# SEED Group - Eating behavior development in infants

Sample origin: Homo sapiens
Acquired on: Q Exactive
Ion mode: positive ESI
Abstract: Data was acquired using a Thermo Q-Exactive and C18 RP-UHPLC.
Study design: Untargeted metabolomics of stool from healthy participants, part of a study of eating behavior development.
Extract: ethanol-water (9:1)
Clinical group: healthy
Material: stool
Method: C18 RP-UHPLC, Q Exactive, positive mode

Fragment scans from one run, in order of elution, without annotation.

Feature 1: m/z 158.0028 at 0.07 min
55.9348	7
72.9373	2
78.9971	11
88.9684	2
90.9476	2
97.0076	41
106.9919	51
125.0024	100
125.9609	2
128.9506	9
135.9453	5
146.9612	5
153.9559	3
158.0027	2

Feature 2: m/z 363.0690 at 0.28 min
94.9296	4
120.9453	4
122.9245	11
124.9226	26
126.9206	5
170.0575	6
193.9981	18
195.0021	4
195.9963	8
210.9773	6
261.9876	10
279.9981	25
345.0252	11
363.0693	100

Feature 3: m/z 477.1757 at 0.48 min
143.0707	3
146.0126	6
164.0231	6
200.0589	4
218.0702	16
228.0547	5
236.0810	3
258.0646	29
276.0752	100
277.0787	4
294.0856	6
347.1124	7
459.1652	8
477.1756	28

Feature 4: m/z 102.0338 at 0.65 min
55.0547	3
56.9652	100
57.0703	2
60.0448	4
60.9581	2
70.0128	11
74.9756	1
78.9973	1
79.0180	56
83.0493	2
84.9598	10
85.0285	2
88.0232	19
97.0076	7

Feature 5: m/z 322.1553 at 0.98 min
84.0809	2
130.0865	2
233.0698	1
263.1358	1
277.0956	4
303.1409	100
304.0067	2
304.1443	28
305.1457	3
322.1551	17

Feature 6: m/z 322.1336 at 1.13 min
84.0810	2
159.0277	4
163.0280	3
164.0705	2
182.0813	2
207.0547	5
233.0697	5
251.0800	2
263.1356	3
277.0953	6
303.1407	100
304.0059	9
304.1441	25
322.1340	14

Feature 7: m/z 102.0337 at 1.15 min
55.0547	2
56.9652	100
57.0339	1
60.0448	4
60.9580	2
70.0128	10
74.9755	1
79.0180	56
83.0491	2
84.9597	13
85.0284	2
88.0231	20
97.0075	6

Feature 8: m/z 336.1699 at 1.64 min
152.1070	11
156.0768	4
163.0278	5
177.0433	5
180.1008	4
207.0540	7
233.0696	16
251.0798	9
290.8961	6
294.9177	5
303.1406	100
304.1440	26
308.9068	6
336.1713	19

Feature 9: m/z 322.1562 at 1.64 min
84.0808	2
84.9597	1
130.0860	1
158.1175	2
207.0534	1
233.0697	1
261.1297	1
263.1354	5
277.0949	4
303.1406	100
304.1440	30
305.1462	3
322.1538	21

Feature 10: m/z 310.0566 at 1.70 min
59.0495	3
84.0808	4
89.0596	4
103.0389	24
103.0754	4
130.0859	4
158.1174	9
180.0994	100
181.1023	4
232.0853	3
258.9375	3
268.9214	3
282.0623	5
286.9317	22

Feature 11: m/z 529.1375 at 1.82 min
158.1173	9
186.9223	4
204.9330	14
214.9177	8
232.9281	41
250.9387	20
298.0262	4
316.0367	3
326.0217	63
344.0330	100
345.0366	4
362.0438	6
372.0279	4
437.1273	16

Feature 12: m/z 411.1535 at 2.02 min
145.0171	1
163.0278	7
189.0432	6
207.0540	13
233.0695	22
251.0801	12
259.0849	4
277.0952	18
303.1111	2
321.1217	16
336.8634	1
365.1485	100
366.1520	7
370.8825	4

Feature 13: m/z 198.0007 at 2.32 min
56.9652	2
70.0654	2
84.9598	3
106.9920	3
125.0024	7
152.1069	10
152.1183	5
156.9743	8
158.0028	3
174.9849	100
175.9841	3
179.9902	4
180.1017	5
198.0008	34

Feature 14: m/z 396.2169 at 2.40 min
121.0075	10
123.0231	17
131.0282	4
137.0388	6
147.0232	10
149.0388	16
193.0650	70
194.0684	9
205.0906	6
219.0808	17
220.0844	3
263.1066	8
307.1324	7
396.2184	100

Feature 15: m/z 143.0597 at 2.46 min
56.9652	11
70.0128	3
72.9374	2
79.0180	15
84.9597	100
88.0231	9
97.0076	7
98.0964	3
102.0130	2
102.9702	21
113.9636	4
120.0235	32
120.9807	8
131.9741	2

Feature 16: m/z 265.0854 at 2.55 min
56.9651	3
89.0597	2
182.0488	40
200.0593	95
201.0629	3
218.0699	14
221.0649	2
224.0588	4
242.0699	95
243.0729	5
251.0748	2
260.0803	100
261.0835	5
265.0849	2

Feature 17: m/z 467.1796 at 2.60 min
145.0172	2
163.0277	7
189.0434	5
207.0546	9
221.0696	2
233.0697	14
247.0847	2
251.0801	7
259.0848	2
277.0953	7
321.1222	3
365.1487	8
409.1749	3
467.1812	100

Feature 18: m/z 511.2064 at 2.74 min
145.0170	2
163.0278	8
177.0435	3
189.0434	6
207.0543	11
221.0698	3
233.0697	15
241.1283	2
251.0800	8
267.1201	21
277.0951	8
409.1747	6
453.2025	3
511.2087	100

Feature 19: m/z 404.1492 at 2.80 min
192.0331	2
210.0437	5
212.0595	2
220.0277	10
226.0389	2
238.0386	100
239.0418	5
256.0490	40
257.0523	2
345.1122	31
346.1154	3
363.1227	50
364.1260	4
381.1331	10

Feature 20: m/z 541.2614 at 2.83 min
123.0232	1
149.0386	1
163.0278	1
189.0433	1
193.0650	4
207.0537	2
233.0704	3
251.0796	1
271.1299	2
277.0948	3
482.2651	5
483.2675	2
485.3028	1
541.2628	100

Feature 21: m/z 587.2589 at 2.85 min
163.0277	18
189.0434	17
207.0540	34
233.0696	59
251.0800	30
259.0851	7
277.0953	46
303.1106	10
321.1219	15
347.1374	7
365.1475	5
497.2265	10
541.2529	100
542.2563	9

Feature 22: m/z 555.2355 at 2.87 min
119.0010	3
145.0175	3
163.0277	11
177.0431	3
189.0435	6
207.0544	14
221.0711	2
233.0697	20
251.0798	9
277.0954	10
453.2030	4
496.2461	3
497.2335	3
555.2346	100

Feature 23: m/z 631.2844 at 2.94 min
163.0277	22
189.0433	22
207.0540	42
233.0696	70
251.0800	35
259.0849	7
277.0954	53
303.1114	10
321.1221	17
347.1375	8
365.1486	10
541.2532	8
585.2797	100
586.2828	13

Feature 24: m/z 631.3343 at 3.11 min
87.0440	4
89.0597	8
126.0914	4
133.0857	4
136.0755	4
150.0553	5
164.0706	62
182.0812	100
183.0844	4
272.1280	5
289.1539	15
290.1362	6
307.1644	33
337.1672	4

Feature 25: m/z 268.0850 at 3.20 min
56.9652	2
83.0855	1
126.0914	2
171.0328	6
189.0435	6
209.0481	6
227.0591	47
228.0620	2
244.9363	2
245.0694	100
246.0730	5
263.0798	44
264.0831	2
268.0861	2

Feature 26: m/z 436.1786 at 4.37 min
117.0681	3
131.0838	2
133.0992	2
175.1115	1
251.1178	2
311.1372	2
317.1357	3
377.1570	9
395.1518	6
413.1633	43
413.6651	3
414.1663	5
431.1740	100
432.1773	12

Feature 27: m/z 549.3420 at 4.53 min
83.0855	1
89.0598	2
227.1543	3
241.1701	2
271.1439	1
285.1591	2
299.1746	43
300.1823	100
301.1864	10
359.2205	1
424.2594	7
425.2667	11
426.2724	2
549.3461	22

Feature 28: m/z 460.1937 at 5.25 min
337.1117	3
355.1234	2
373.1356	18
374.1387	2
391.1464	100
392.1494	9
396.1516	5
409.1568	10
414.1622	17
415.1649	2

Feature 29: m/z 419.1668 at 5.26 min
91.0531	1
277.0046	1
337.1119	6
355.1244	2
364.1302	3
373.1357	47
374.1373	4
382.1407	4
385.1446	1
391.1463	100
392.1496	8
396.1512	2
409.1567	11
414.1624	6

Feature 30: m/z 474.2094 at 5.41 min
351.1273	4
369.1396	4
387.1511	34
388.1545	2
405.1617	100
406.1649	8
410.1668	5
423.1719	9
428.1773	14
429.1802	1

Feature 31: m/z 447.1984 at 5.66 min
95.0856	3
151.0752	3
365.1437	9
383.1561	13
392.1622	10
392.6638	4
401.1671	91
401.6692	6
402.1703	9
419.1776	100
420.1810	10
424.1831	2
437.1881	12
442.1941	4

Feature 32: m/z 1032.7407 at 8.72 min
57.0703	4
67.0546	2
71.0858	3
81.0700	3
85.1013	2
89.0598	5
95.0855	4
133.0859	3
171.1380	11
199.1693	100
200.1726	6
227.2007	98
228.2040	5
255.2317	9

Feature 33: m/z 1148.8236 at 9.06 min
57.0704	2
67.0546	2
71.0858	3
79.0547	2
81.0700	3
89.0598	7
91.0543	2
95.0854	2
133.0858	3
171.1374	2
199.1689	25
227.2006	100
228.2045	6
255.2318	24

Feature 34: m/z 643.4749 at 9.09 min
331.1729	2
643.4742	100

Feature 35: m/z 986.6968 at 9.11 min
57.0703	2
71.0858	2
81.0699	2
87.0440	1
89.0597	2
95.0854	3
133.0858	1
171.1370	2
199.1693	11
227.2006	100
228.2038	5
255.2316	10
283.2635	1
285.2054	7

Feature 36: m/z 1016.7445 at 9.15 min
57.0703	2
71.0857	2
81.0700	1
85.1013	1
89.0597	2
95.0854	2
133.0858	1
199.1691	17
227.2006	100
228.2039	6
255.2316	15
271.2264	2

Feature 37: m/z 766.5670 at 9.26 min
57.0703	2
59.0495	4
73.0650	5
95.0854	1
171.1381	3
199.1692	10
227.2006	100
228.2042	5
255.2315	11
283.2631	3
285.2057	4

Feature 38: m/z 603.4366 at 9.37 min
53.9159	5
77.9691	37
98.9842	51
103.9842	10
116.9926	12
131.0077	10
159.0400	7
253.1175	9
267.1323	95
324.2035	100
325.2091	10

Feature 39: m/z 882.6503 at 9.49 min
57.0703	3
81.0700	3
87.0439	4
95.0854	3
199.1328	7
199.1692	12
215.1274	3
227.2005	100
228.2038	5
255.2316	72
256.2345	4
283.2626	13
285.2059	3
313.2372	3

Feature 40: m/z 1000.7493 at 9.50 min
57.0703	4
71.0858	3
81.0700	2
85.1012	2
89.0597	4
95.0855	3
109.1011	1
133.0858	2
199.1691	16
227.2007	100
228.2039	5
255.2317	92
256.2350	5
283.2626	13
